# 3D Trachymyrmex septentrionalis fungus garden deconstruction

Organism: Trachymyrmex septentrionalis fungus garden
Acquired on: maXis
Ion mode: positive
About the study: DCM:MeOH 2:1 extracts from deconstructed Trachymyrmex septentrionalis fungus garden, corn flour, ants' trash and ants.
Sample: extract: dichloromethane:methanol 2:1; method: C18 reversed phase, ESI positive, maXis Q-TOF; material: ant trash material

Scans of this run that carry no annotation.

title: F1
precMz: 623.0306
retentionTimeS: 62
m_z: [623.0325, 540.0062, 477.9888, 558.0172, 393.9703, 475.9926, 455.9869, 415.9722, 413.9757, 541.0061, 331.9542, 351.9601, 457.9834, 289.9436]
intensity: [100, 99, 37, 34, 22, 21, 17, 14, 14, 12, 9, 9, 6, 6]

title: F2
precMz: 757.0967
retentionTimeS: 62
m_z: [644.0109, 645.0217, 136.0712, 380.1305, 643.9338]
intensity: [100, 17, 13, 5, 3]

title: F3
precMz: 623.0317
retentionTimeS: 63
m_z: [540.0060, 623.0327, 477.9901, 558.0175, 475.9938, 393.9698, 455.9863, 415.9730, 413.9759, 331.9534, 541.0087, 351.9612, 289.9435, 353.9563]
intensity: [100, 99, 38, 34, 25, 20, 20, 15, 14, 13, 13, 11, 7, 6]

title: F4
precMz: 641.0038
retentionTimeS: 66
m_z: [602.0213, 603.0257, 601.9523, 582.0205, 517.9949, 540.0149, 395.1098, 617.9815, 595.9606, 322.0507, 637.9742, 622.0424, 601.3195, 541.0117]
intensity: [100, 10, 9, 9, 8, 8, 7, 6, 5, 5, 5, 5, 5, 4]

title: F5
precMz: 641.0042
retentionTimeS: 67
m_z: [602.0198, 641.0050, 603.0312, 539.9972, 538.0114, 582.0172, 460.9825, 271.0258, 509.0913, 555.9442, 619.9554, 379.1371, 393.9660, 452.9435]
intensity: [100, 16, 14, 10, 7, 6, 5, 5, 4, 4, 4, 4, 4, 4]

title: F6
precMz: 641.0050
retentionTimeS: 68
m_z: [602.0279, 603.0325, 518.0056, 640.9980, 520.0089, 582.0209, 300.9894, 637.9770, 540.0133, 140.0699, 333.9435, 373.1138, 622.0160, 450.0306]
intensity: [100, 25, 10, 10, 8, 7, 7, 7, 7, 5, 5, 5, 5, 4]

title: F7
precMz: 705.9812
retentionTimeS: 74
m_z: [644.0084, 705.9785, 602.0193, 645.0131, 685.9905, 622.0422, 583.0164, 97.1063, 643.9543, 517.9975, 200.0865, 393.9672, 581.9800, 256.0437]
intensity: [100, 57, 46, 17, 10, 9, 8, 8, 8, 7, 7, 7, 6, 6]

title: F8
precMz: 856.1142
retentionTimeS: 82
m_z: [235.0954, 236.1002, 644.0131, 235.1300, 643.9683, 237.0917, 195.0203, 622.0263, 645.0115, 379.9438, 742.1602, 611.9092, 544.9843, 604.2183]
intensity: [100, 19, 11, 8, 6, 6, 5, 5, 4, 4, 4, 4, 4, 4]

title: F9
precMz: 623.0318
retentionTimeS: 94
m_z: [540.0065, 623.0315, 477.9890, 558.0168, 475.9944, 393.9710, 455.9885, 413.9776, 415.9737, 541.0083, 331.9546, 351.9608, 457.9862, 289.9442]
intensity: [100, 98, 42, 37, 24, 24, 20, 15, 15, 13, 12, 8, 7, 6]

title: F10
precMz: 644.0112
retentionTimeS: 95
m_z: [644.0120, 602.0203, 582.0132, 603.0327, 379.1372, 455.9857, 518.0059, 583.0229, 639.9724, 597.9536, 622.0151, 411.1469, 443.0829, 562.0211]
intensity: [100, 59, 20, 19, 11, 9, 9, 9, 8, 8, 7, 6, 6, 6]

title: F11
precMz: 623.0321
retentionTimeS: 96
m_z: [540.0057, 623.0312, 477.9897, 558.0168, 475.9932, 393.9713, 455.9867, 413.9769, 415.9727, 541.0092, 331.9537, 351.9595, 289.9429, 457.9839]
intensity: [100, 92, 40, 32, 25, 24, 22, 15, 14, 12, 11, 9, 7, 7]

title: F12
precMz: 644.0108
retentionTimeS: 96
m_z: [602.0205, 644.0134, 582.0252, 603.0252, 597.9824, 538.0009, 379.1237, 604.0391, 435.9958, 637.9878, 215.9897, 518.0041, 518.0364, 355.8544]
intensity: [100, 83, 14, 8, 8, 7, 7, 7, 6, 6, 6, 5, 5, 5]

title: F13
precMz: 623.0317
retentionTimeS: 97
m_z: [540.0057, 623.0320, 477.9891, 558.0167, 475.9940, 393.9706, 455.9866, 413.9759, 415.9719, 331.9539, 541.0078, 351.9596, 289.9441, 457.9832]
intensity: [100, 97, 42, 36, 23, 22, 22, 15, 13, 12, 11, 10, 7, 6]

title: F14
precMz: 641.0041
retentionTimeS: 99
m_z: [602.0248, 603.0222, 540.0132, 517.9946, 604.0175, 582.0144, 601.9551, 598.8981, 538.0163, 371.9586, 379.1223, 351.9604, 356.0117, 291.9051]
intensity: [100, 12, 10, 9, 9, 6, 6, 6, 5, 5, 5, 5, 5, 5]

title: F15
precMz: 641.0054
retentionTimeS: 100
m_z: [602.0266, 603.0142, 641.0064, 604.0261, 582.0178, 540.0104, 621.9711, 562.0224, 351.9684, 393.9869, 467.1652, 125.9932, 489.5190, 417.1112]
intensity: [100, 18, 14, 9, 8, 7, 6, 5, 5, 5, 4, 4, 4, 4]

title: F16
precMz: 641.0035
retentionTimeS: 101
m_z: [602.0266, 603.0327, 582.0181, 637.9835, 520.0013, 619.9735, 540.0039, 601.9671, 582.0549, 604.0327, 272.9378, 310.9984, 229.9271, 622.0317]
intensity: [100, 17, 10, 8, 7, 7, 6, 6, 6, 5, 4, 4, 4, 4]

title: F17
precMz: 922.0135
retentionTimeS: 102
m_z: [922.0124, 301.1403, 379.1558, 622.0241, 527.2368, 524.0183, 644.0198, 304.0502, 238.8988, 301.2230, 237.0923, 304.0772, 444.8192, 710.0371]
intensity: [100, 8, 6, 6, 5, 5, 5, 4, 4, 3, 3, 3, 3, 3]

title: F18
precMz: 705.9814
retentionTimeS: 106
m_z: [644.0139, 705.9854, 602.0258, 645.0115, 685.9943, 603.0295, 622.0331, 511.0711, 236.1201, 651.9949, 432.9639, 456.0014, 189.0453, 396.0508]
intensity: [100, 77, 54, 28, 12, 12, 10, 8, 8, 7, 7, 7, 7, 6]

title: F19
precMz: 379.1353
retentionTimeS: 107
m_z: [379.1381, 331.2179, 217.0802, 195.0459, 356.2208, 185.0425, 243.0738, 211.1209, 353.2010, 124.0436, 130.0640, 218.0476, 312.0573, 350.2589]
intensity: [100, 22, 10, 9, 6, 6, 6, 6, 5, 5, 5, 5, 5, 5]

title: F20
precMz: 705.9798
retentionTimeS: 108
m_z: [644.0109, 705.9850, 602.0265, 645.0192, 582.0157, 685.9711, 603.0274, 622.0336, 379.1344, 641.0125, 461.9735, 446.9958, 497.9855, 177.0960]
intensity: [100, 52, 40, 13, 10, 9, 7, 6, 6, 6, 6, 6, 6, 5]

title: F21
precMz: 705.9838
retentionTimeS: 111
m_z: [644.0090, 705.9783, 602.0247, 645.0203, 177.0919, 645.0573, 603.0251, 379.1319, 518.0015, 311.0904, 582.0212, 637.9595, 291.0434, 360.0453]
intensity: [100, 50, 44, 12, 9, 9, 9, 8, 8, 7, 6, 6, 5, 5]

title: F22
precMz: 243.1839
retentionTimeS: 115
m_z: [102.0937, 123.1190, 202.1090, 204.0321, 211.0675, 128.1102, 184.1743, 186.1256, 153.0704, 212.9748, 114.0917, 128.0070, 226.2127, 160.0865]
intensity: [100, 39, 8, 8, 6, 6, 6, 6, 5, 5, 5, 5, 5, 5]

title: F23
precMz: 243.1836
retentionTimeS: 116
m_z: [102.0934, 123.1177, 95.0890, 103.0961, 184.1683, 128.1093, 231.0540, 144.0900, 243.1803, 149.0577, 174.9332, 134.0786, 124.1184, 96.0251]
intensity: [100, 32, 14, 12, 12, 9, 7, 7, 6, 5, 5, 5, 5, 5]

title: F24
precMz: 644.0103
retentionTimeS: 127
m_z: [644.0153, 602.0217, 455.9793, 582.0277, 617.9639, 583.0093, 603.0359, 500.0014, 539.9911, 517.9921, 641.9865, 282.0121, 287.0737, 581.9780]
intensity: [100, 99, 14, 11, 11, 10, 9, 9, 9, 8, 8, 7, 7, 6]

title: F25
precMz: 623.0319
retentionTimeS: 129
m_z: [540.0055, 623.0320, 477.9889, 558.0169, 475.9937, 393.9695, 455.9871, 415.9718, 413.9775, 541.0093, 331.9539, 351.9595, 289.9440, 457.9840]
intensity: [100, 95, 41, 36, 23, 21, 20, 15, 14, 12, 12, 10, 7, 6]

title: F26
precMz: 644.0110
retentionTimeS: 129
m_z: [644.0112, 602.0244, 639.9604, 517.9943, 455.9937, 603.0410, 521.0001, 582.0304, 603.0041, 497.0027, 125.9954, 354.0775, 330.9729, 290.9384]
intensity: [100, 45, 10, 9, 9, 9, 8, 8, 7, 6, 6, 5, 5, 5]

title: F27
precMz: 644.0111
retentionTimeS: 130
m_z: [644.0123, 602.0253, 582.0143, 393.9765, 603.0260, 256.0619, 637.9576, 455.9925, 558.0214, 248.9716, 597.9756, 379.1259, 639.9699, 171.9553]
intensity: [100, 54, 18, 17, 13, 13, 11, 9, 9, 8, 8, 7, 7, 7]

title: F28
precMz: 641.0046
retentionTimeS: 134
m_z: [602.0256, 641.0110, 603.0302, 582.0178, 140.0729, 622.0210, 332.0164, 604.2305, 634.8567, 359.1137, 522.0010, 331.2108, 414.9829, 619.9612]
intensity: [100, 17, 14, 11, 9, 8, 7, 7, 6, 6, 6, 6, 6, 6]

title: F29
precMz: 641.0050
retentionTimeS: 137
m_z: [602.0196, 603.0311, 640.9993, 538.0063, 517.9989, 637.9833, 583.0302, 622.0352, 441.8429, 392.8404, 601.9521, 617.9712, 604.0438, 204.0503]
intensity: [100, 24, 20, 14, 10, 9, 8, 8, 7, 7, 7, 7, 6, 6]

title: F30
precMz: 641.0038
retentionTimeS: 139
m_z: [602.0272, 603.0234, 622.0351, 518.0083, 601.9659, 540.0031, 603.3411, 310.9713, 382.9934, 99.9954, 369.0666, 328.0800, 475.9944, 562.0139]
intensity: [100, 19, 11, 10, 9, 8, 7, 7, 7, 7, 6, 6, 6, 6]

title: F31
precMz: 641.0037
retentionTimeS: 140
m_z: [602.0238, 641.0021, 603.0325, 540.0031, 619.9550, 604.0211, 327.1727, 357.1295, 637.2042, 393.9722, 581.9650, 407.0235, 208.2197, 583.0250]
intensity: [100, 15, 10, 9, 7, 7, 6, 5, 5, 5, 5, 5, 4, 4]

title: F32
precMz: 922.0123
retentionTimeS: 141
m_z: [301.0725, 922.0092, 302.0781, 303.0780, 302.0490, 303.1194, 644.0086, 642.5447]
intensity: [100, 71, 10, 6, 5, 4, 3, 3]

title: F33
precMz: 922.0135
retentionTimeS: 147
m_z: [301.0746, 922.0103, 302.0781, 319.0231, 146.0699, 296.0623, 413.2931, 205.0808, 303.0692, 546.7728, 310.1650, 644.0046, 297.0560, 303.1136]
intensity: [100, 72, 14, 7, 4, 4, 4, 4, 4, 3, 3, 3, 3, 3]

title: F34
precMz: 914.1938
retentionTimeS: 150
m_z: [293.1725, 294.1771, 644.0062, 291.1584, 295.1792, 645.0273]
intensity: [100, 27, 20, 8, 4, 4]

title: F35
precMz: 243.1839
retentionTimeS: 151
m_z: [102.0939, 123.1184, 202.1048, 185.0952, 241.1411, 123.0438, 125.0614, 215.0830, 165.0391, 125.0179, 199.0096, 121.1058, 137.0931, 229.0732]
intensity: [100, 34, 25, 13, 13, 11, 8, 8, 8, 8, 8, 8, 8, 8]

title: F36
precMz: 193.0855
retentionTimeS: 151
m_z: [146.0605, 135.0450, 128.0526, 107.0504, 132.0448, 147.0695, 191.1069, 162.9064, 113.0850, 191.0848, 105.0668, 167.0213, 137.0727, 145.9974]
intensity: [100, 34, 31, 26, 23, 9, 6, 6, 5, 5, 5, 5, 5, 5]

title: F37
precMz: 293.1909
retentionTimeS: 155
m_z: [202.1080, 102.0933, 123.1178, 145.0503, 203.1104, 193.1418, 228.1237, 162.0786]
intensity: [100, 33, 28, 16, 13, 6, 5, 3]

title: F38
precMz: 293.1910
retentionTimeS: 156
m_z: [202.1081, 102.0935, 123.1180, 145.0509, 203.1113, 193.1389, 228.1252]
intensity: [100, 36, 20, 18, 9, 5, 4]

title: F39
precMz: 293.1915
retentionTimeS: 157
m_z: [202.1080, 102.0932, 123.1185, 145.0511, 203.1116, 228.1246, 193.1413, 95.0891, 293.1929, 284.1880]
intensity: [100, 34, 33, 21, 11, 5, 4, 4, 4, 3]

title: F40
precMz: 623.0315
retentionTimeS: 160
m_z: [540.0059, 623.0316, 477.9893, 558.0165, 393.9706, 475.9939, 455.9876, 413.9772, 415.9722, 331.9536, 541.0103, 351.9592, 289.9431, 457.9843]
intensity: [100, 94, 40, 35, 24, 23, 19, 15, 15, 12, 11, 8, 8, 6]

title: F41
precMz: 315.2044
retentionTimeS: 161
m_z: [202.1081, 102.0937, 246.1372, 123.1195, 203.1100, 302.1989, 189.0766, 260.0580, 145.0499, 247.1371, 99.0490, 228.1237, 101.0258, 313.0843]
intensity: [100, 63, 43, 37, 30, 24, 23, 21, 18, 11, 10, 9, 8, 8]

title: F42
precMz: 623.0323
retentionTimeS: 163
m_z: [540.0058, 623.0327, 477.9890, 558.0174, 475.9926, 393.9706, 455.9880, 415.9729, 413.9756, 331.9541, 541.0100, 351.9595, 457.9840, 289.9430]
intensity: [100, 92, 40, 37, 24, 23, 20, 14, 14, 13, 12, 8, 7, 6]

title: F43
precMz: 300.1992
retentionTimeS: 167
m_z: [202.1078, 216.1234, 145.0508, 245.1501, 123.1184, 159.0668, 102.0930, 227.1382, 116.1092, 143.0937, 217.1283, 162.0795, 203.1092, 246.1541]
intensity: [100, 63, 25, 24, 22, 15, 14, 13, 12, 12, 11, 9, 7, 6]

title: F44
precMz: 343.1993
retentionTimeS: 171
m_z: [202.1086, 145.0517, 123.1203, 203.1076, 162.0775, 324.2104, 170.0472, 216.1223, 204.1103, 228.1283, 331.2083, 101.0247, 247.0602, 245.1556]
intensity: [100, 39, 20, 19, 13, 9, 9, 9, 8, 6, 6, 6, 6, 5]

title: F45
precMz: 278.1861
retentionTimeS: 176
m_z: [202.1077, 258.1714, 123.1177, 159.0669, 216.1242, 145.0493, 171.1233, 115.0417, 99.0457, 124.1218, 101.0250, 217.1098, 203.1134, 233.1298]
intensity: [100, 48, 41, 39, 38, 24, 15, 11, 11, 10, 9, 8, 8, 8]

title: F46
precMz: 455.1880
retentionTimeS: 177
m_z: [239.0887, 240.0929, 204.0975, 205.1094, 192.0279, 436.1489, 422.1764]
intensity: [100, 17, 9, 7, 6, 4, 4]

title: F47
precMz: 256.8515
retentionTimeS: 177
m_z: [202.1079, 145.0513, 102.0946, 123.1173, 214.0735, 245.1450, 203.1101, 240.0414, 95.0897, 128.1059, 107.0895, 215.0772, 146.0580, 212.0776]
intensity: [100, 42, 37, 36, 34, 16, 11, 8, 8, 8, 7, 7, 7, 7]

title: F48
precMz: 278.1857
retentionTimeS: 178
m_z: [202.1078, 236.0552, 216.1244, 258.1689, 123.1178, 145.0504, 171.1257, 159.0672, 237.0598, 259.1755, 140.1455, 124.1220, 203.1110, 99.0430]
intensity: [100, 67, 45, 35, 29, 26, 23, 15, 14, 12, 11, 11, 10, 9]

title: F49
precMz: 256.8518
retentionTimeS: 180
m_z: [214.0740, 202.1068, 102.0934, 123.1187, 215.0795, 145.0511, 203.1093, 184.1676, 120.0604, 245.1535, 124.1193, 199.0537, 128.1102, 126.0565]
intensity: [100, 63, 32, 24, 19, 14, 7, 4, 4, 4, 4, 4, 3, 3]

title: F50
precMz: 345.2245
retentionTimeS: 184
m_z: [345.2243, 202.1098, 288.0966, 313.0928, 285.0942, 214.0979, 206.1037, 260.1207, 171.0917, 159.0912, 145.0517, 185.1035, 157.0809, 178.0559]
intensity: [100, 12, 9, 8, 8, 8, 4, 4, 4, 4, 4, 3, 3, 3]

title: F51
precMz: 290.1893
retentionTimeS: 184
m_z: [202.1081, 102.0937, 145.0503, 123.1164, 204.1039, 245.1503, 147.0448, 203.1094, 95.0891, 162.0777, 143.0986, 284.1846, 228.1190, 140.1417]
intensity: [100, 28, 23, 20, 17, 10, 10, 7, 6, 6, 6, 4, 4, 4]

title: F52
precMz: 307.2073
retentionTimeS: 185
m_z: [202.1084, 216.1229, 116.1087, 123.1186, 145.0514, 159.0649, 102.0944, 203.1099, 200.1483, 115.0412, 217.1242, 117.1118, 198.1865, 142.1230]
intensity: [100, 57, 42, 35, 19, 10, 9, 8, 8, 6, 6, 5, 5, 4]

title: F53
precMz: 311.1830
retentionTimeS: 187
m_z: [311.1824, 309.1703, 102.0893, 267.1113, 202.1102, 233.1560, 300.0313, 232.0713, 193.0061, 144.0018, 190.0599, 237.1063, 181.0704, 292.1319]
intensity: [100, 11, 5, 4, 4, 4, 4, 3, 3, 3, 3, 3, 3, 3]

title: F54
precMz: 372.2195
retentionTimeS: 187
m_z: [216.1230, 202.1066, 246.1354, 189.0766, 247.1373, 123.1197, 206.1044, 115.0416, 145.0500, 158.1189, 159.0729, 216.0918, 227.1389, 283.1164]
intensity: [100, 58, 54, 30, 23, 20, 17, 14, 14, 14, 14, 11, 11, 11]

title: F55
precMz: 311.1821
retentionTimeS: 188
m_z: [311.1830, 309.1596, 211.0952, 256.0574, 202.1056, 125.0719, 137.0179, 296.0369, 203.1046, 283.0841, 129.0688, 213.0817, 205.1266, 217.1591]
intensity: [100, 7, 7, 6, 5, 4, 4, 4, 4, 4, 4, 3, 3, 3]

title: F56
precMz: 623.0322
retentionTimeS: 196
m_z: [623.0320, 540.0062, 477.9892, 558.0166, 393.9700, 475.9932, 455.9873, 415.9725, 413.9770, 331.9535, 541.0074, 351.9592, 289.9416, 457.9826]
intensity: [100, 97, 36, 29, 21, 20, 18, 13, 12, 12, 11, 9, 7, 6]

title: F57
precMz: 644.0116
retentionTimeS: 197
m_z: [641.3027, 642.3142, 602.0247, 583.2968, 258.0752, 641.3913, 641.2442, 644.0148, 582.0101, 350.0579, 603.0133, 597.3022, 622.0283, 234.1138]
intensity: [100, 34, 22, 20, 18, 16, 16, 16, 9, 9, 7, 6, 6, 6]

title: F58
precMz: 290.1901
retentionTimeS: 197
m_z: [202.1072, 145.0508, 102.0938, 123.1180, 203.1110, 228.1278, 193.1419, 284.1784, 101.0229, 139.1150, 165.1250, 162.0744, 144.0669, 184.1681]
intensity: [100, 32, 27, 23, 11, 7, 6, 5, 3, 3, 3, 3, 3, 3]

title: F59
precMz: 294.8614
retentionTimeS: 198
m_z: [202.1076, 216.1236, 145.0520, 123.1193, 203.1111, 159.0663, 228.1239, 102.0901, 245.1475, 227.1434, 231.0754, 293.1727, 176.1038, 140.1439]
intensity: [100, 42, 34, 32, 26, 19, 17, 15, 14, 12, 10, 7, 7, 6]

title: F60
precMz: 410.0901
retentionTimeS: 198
m_z: [360.0533, 273.0221, 270.0215, 213.0556, 271.0415, 289.0161, 245.0259, 361.0574, 271.0127, 274.0261, 314.0479, 178.0493, 241.0498, 275.0399]
intensity: [100, 90, 52, 41, 40, 35, 26, 19, 16, 15, 13, 13, 12, 12]

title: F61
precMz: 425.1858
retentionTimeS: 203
m_z: [290.1178, 299.1231, 425.1855, 271.0908, 291.1202, 262.0856, 300.1250, 271.1440, 202.1072]
intensity: [100, 84, 35, 13, 9, 8, 5, 5, 4]

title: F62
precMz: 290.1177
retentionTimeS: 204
m_z: [236.0548, 202.1079, 123.1185, 102.0932, 145.0490, 290.1134, 242.0538, 146.1182, 266.1164, 228.1255, 262.0846]
intensity: [100, 36, 8, 8, 8, 6, 6, 4, 4, 3, 3]

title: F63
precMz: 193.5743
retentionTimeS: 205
m_z: [135.0449, 164.0576, 127.0186, 133.0927, 168.9901, 174.0550, 181.0551, 119.0894, 170.9678, 155.0513, 117.9682, 182.0711, 114.1247, 137.0496]
intensity: [100, 64, 62, 49, 45, 40, 39, 38, 37, 36, 34, 34, 30, 30]

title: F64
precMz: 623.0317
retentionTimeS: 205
m_z: [540.0056, 623.0327, 477.9902, 558.0164, 393.9699, 475.9944, 455.9865, 449.2443, 415.9728, 413.9754, 331.9540, 541.0092, 351.9603, 594.3537]
intensity: [100, 97, 38, 33, 22, 21, 19, 19, 14, 13, 12, 11, 10, 9]

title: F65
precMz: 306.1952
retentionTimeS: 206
m_z: [266.1191, 146.1192, 284.1293, 96.0834, 202.1076, 100.1148, 280.1345, 292.1700, 102.0934, 132.1039, 240.1375, 267.1187, 238.0875, 178.1597]
intensity: [100, 59, 42, 32, 28, 23, 17, 17, 15, 15, 14, 13, 12, 12]

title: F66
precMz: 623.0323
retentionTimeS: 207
m_z: [623.0330, 540.0070, 477.9890, 558.0174, 475.9916, 393.9705, 449.2438, 455.9872, 415.9738, 413.9772, 331.9538, 541.0098, 594.3559, 431.2325]
intensity: [100, 96, 36, 31, 22, 20, 19, 19, 12, 12, 11, 11, 10, 9]

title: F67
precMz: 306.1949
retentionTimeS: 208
m_z: [266.1169, 146.1183, 96.0829, 284.1269, 100.1148, 292.1706, 202.1072, 267.1206, 132.1016, 280.1290, 102.0937, 278.1169, 238.1187, 145.0524]
intensity: [100, 75, 59, 52, 37, 27, 22, 21, 19, 18, 17, 15, 13, 13]

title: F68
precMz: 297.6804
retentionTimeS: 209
m_z: [202.1092, 146.1169, 216.1252, 100.1159, 96.0839, 123.1197, 295.1879, 102.0920, 266.1176, 203.1086, 245.1532, 159.0707, 178.1600, 146.0591]
intensity: [100, 65, 55, 51, 48, 38, 30, 28, 26, 21, 15, 14, 14, 14]

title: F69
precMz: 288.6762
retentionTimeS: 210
m_z: [202.1086, 100.1143, 123.1191, 145.0508, 286.2098, 102.0930, 146.1181, 203.1085, 266.1157, 216.1132, 200.0729, 121.1012, 284.1262, 149.1347]
intensity: [100, 33, 30, 27, 25, 23, 16, 15, 15, 12, 11, 10, 10, 9]

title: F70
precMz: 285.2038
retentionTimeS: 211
m_z: [285.2027, 202.1080, 145.0509, 216.1051, 123.1168, 165.0180, 184.1346, 245.1512, 143.0885, 203.1102, 273.1047, 228.1298, 102.0933, 107.0872]
intensity: [100, 33, 23, 13, 7, 4, 3, 3, 3, 3, 2, 2, 2, 2]

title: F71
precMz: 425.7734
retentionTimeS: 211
m_z: [202.1082, 123.1187, 297.0414, 425.7710, 245.1501, 184.1326, 203.1085, 324.2143, 267.1109, 406.0946, 424.1908, 295.0695, 177.0523, 289.0692]
intensity: [100, 19, 17, 14, 13, 12, 11, 11, 10, 10, 9, 8, 7, 7]

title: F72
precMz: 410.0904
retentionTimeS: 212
m_z: [360.0536, 273.0205, 270.0206, 271.0384, 213.0559, 289.0148, 177.0550, 245.0286, 361.0578, 332.0614, 303.0343, 275.0341, 246.0315, 290.0217]
intensity: [100, 72, 58, 31, 25, 23, 17, 16, 16, 14, 14, 11, 9, 8]

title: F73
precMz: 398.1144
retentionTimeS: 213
m_z: [279.0769, 398.1120, 276.0756, 280.0799, 277.0859, 370.1158, 302.1018, 237.0668, 249.0919, 261.0822, 163.0492, 304.0716, 352.1065, 221.0658]
intensity: [100, 76, 16, 13, 10, 8, 7, 6, 6, 6, 4, 4, 4, 4]

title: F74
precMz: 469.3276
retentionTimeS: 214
m_z: [102.0934, 469.3249, 123.1180, 168.1404, 356.0534, 214.0605, 258.0224, 286.1602, 310.0547, 314.0487, 399.0640, 204.0667, 128.1108, 185.1731]
intensity: [100, 60, 38, 23, 19, 16, 12, 11, 10, 8, 8, 7, 6, 6]

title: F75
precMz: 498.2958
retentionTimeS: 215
m_z: [467.2541, 449.2430, 498.2939, 468.2546, 450.2457, 391.2033, 409.2074, 413.2028, 431.2299, 410.2170, 395.1936, 226.0858, 451.2524, 392.2065]
intensity: [100, 94, 60, 33, 26, 12, 7, 6, 6, 5, 5, 5, 5, 4]

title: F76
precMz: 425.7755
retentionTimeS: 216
m_z: [250.0697, 202.1078, 123.1189, 204.0692, 222.0399, 285.1842, 425.7757, 406.2525, 341.0575, 284.1841, 184.1317, 145.0491, 384.7398, 169.1021]
intensity: [100, 68, 20, 13, 12, 10, 8, 8, 7, 7, 7, 6, 6, 6]

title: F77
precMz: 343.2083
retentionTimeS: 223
m_z: [343.2060, 202.1068, 266.0806, 165.0186, 230.1246, 246.1330, 123.1157, 227.1414, 267.0938, 101.0263, 324.2190, 200.1333, 189.0702, 249.0895]
intensity: [100, 38, 34, 30, 13, 13, 12, 11, 10, 10, 9, 9, 8, 8]

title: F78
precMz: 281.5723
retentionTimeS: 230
m_z: [202.1072, 252.0769, 251.0693, 145.0493, 253.0811, 238.0762, 245.1502, 227.1376, 120.0455, 226.0725, 102.0929, 237.0698, 203.1064, 254.0844]
intensity: [100, 36, 20, 20, 14, 13, 11, 11, 10, 10, 9, 9, 9, 8]

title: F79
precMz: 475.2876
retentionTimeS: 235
m_z: [275.1109, 475.2874, 457.2764, 439.2672, 458.2816, 276.1142, 440.2746, 417.2835]
intensity: [100, 97, 58, 24, 14, 10, 4, 4]

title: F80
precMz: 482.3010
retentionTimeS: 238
m_z: [451.2576, 433.2487, 482.2990, 452.2608, 434.2514, 393.2169, 379.1984, 190.1590, 375.2034, 394.2225, 162.1276, 361.1916, 376.2122, 453.2722]
intensity: [100, 90, 52, 31, 26, 14, 8, 6, 5, 5, 4, 4, 4, 4]

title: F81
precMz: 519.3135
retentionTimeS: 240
m_z: [519.3145, 319.1372, 501.3015, 483.2937, 320.1413, 502.3156, 461.3064, 484.2916, 443.2975, 254.0436, 261.1287, 321.1414, 255.0500, 305.1533]
intensity: [100, 73, 42, 22, 13, 12, 6, 5, 4, 4, 4, 3, 2, 2]

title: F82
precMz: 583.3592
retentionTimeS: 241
m_z: [216.1239, 369.2381, 583.3591, 213.1225, 123.1179, 168.1407, 558.0123, 217.1288, 234.1107, 159.0636, 184.0793, 202.1086, 147.0491, 204.1046]
intensity: [100, 53, 31, 23, 21, 16, 12, 11, 11, 10, 10, 9, 9, 8]

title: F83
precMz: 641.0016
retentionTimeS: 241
m_z: [602.0204, 622.0258, 603.0317, 638.4131, 198.1281, 637.4053, 468.0773, 235.1137, 123.1165, 546.2363, 639.4371, 256.0565, 345.1740, 187.0823]
intensity: [100, 18, 17, 16, 12, 11, 10, 9, 9, 9, 9, 8, 8, 8]

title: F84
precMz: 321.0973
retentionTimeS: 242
m_z: [215.0686, 243.0624, 202.1104, 216.0744, 271.0587, 244.0733, 240.0915, 97.0353, 243.1108, 101.0258, 230.0457, 187.0795, 216.1236, 249.1579]
intensity: [100, 86, 26, 23, 19, 13, 12, 11, 10, 9, 9, 9, 9, 8]

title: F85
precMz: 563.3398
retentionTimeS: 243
m_z: [563.3411, 363.1630, 545.3271, 527.3159, 546.3392, 364.1627, 365.1691, 505.3272, 231.0784, 283.0613, 547.3436, 185.0979, 299.0834, 528.3214]
intensity: [100, 60, 24, 17, 15, 11, 6, 6, 5, 4, 4, 4, 4, 4]

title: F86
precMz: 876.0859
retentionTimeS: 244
m_z: [255.0628, 177.0561, 872.3582, 873.3629, 644.0071, 439.1863, 615.2382, 323.0930, 256.0681, 437.1724, 411.1926, 248.1258, 205.0832, 425.1721]
intensity: [100, 82, 77, 56, 21, 20, 15, 14, 14, 14, 10, 9, 8, 8]

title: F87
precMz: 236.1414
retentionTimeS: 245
m_z: [142.1236, 136.0523, 138.0509, 143.1290, 216.0707, 124.1138, 236.1409]
intensity: [100, 26, 16, 7, 6, 4, 4]

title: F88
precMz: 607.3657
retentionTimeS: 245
m_z: [607.3668, 589.3522, 407.1887, 590.3577, 571.3524, 408.1932, 572.3492, 549.3581, 389.1863, 311.1731, 253.0750, 531.3470, 261.0853, 605.3571]
intensity: [100, 23, 19, 9, 7, 6, 3, 2, 2, 2, 2, 2, 2, 2]

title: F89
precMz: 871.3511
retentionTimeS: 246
m_z: [871.3560, 469.1769, 644.0101, 433.0635, 323.0823, 559.6630, 332.0845, 531.2003, 393.1284, 289.1035, 290.0993, 394.1663, 177.0579, 429.2444]
intensity: [100, 9, 9, 8, 7, 7, 6, 6, 6, 6, 6, 6, 6, 6]

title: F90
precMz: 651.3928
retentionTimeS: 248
m_z: [651.3942, 633.3788, 451.2125, 268.0981, 634.3883, 615.3793, 201.0552, 594.3867, 593.3843, 185.0465, 332.1996, 558.3791, 633.3259, 616.3630]
intensity: [100, 24, 14, 9, 9, 8, 5, 4, 4, 3, 3, 3, 3, 2]

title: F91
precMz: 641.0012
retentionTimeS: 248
m_z: [602.0193, 305.1968, 603.0305, 209.1480, 639.1555, 567.2958, 622.0352, 582.0119, 259.9340, 320.3766, 555.9519, 562.0001, 207.0669, 293.1025]
intensity: [100, 7, 7, 7, 6, 6, 6, 6, 6, 6, 6, 6, 6, 5]
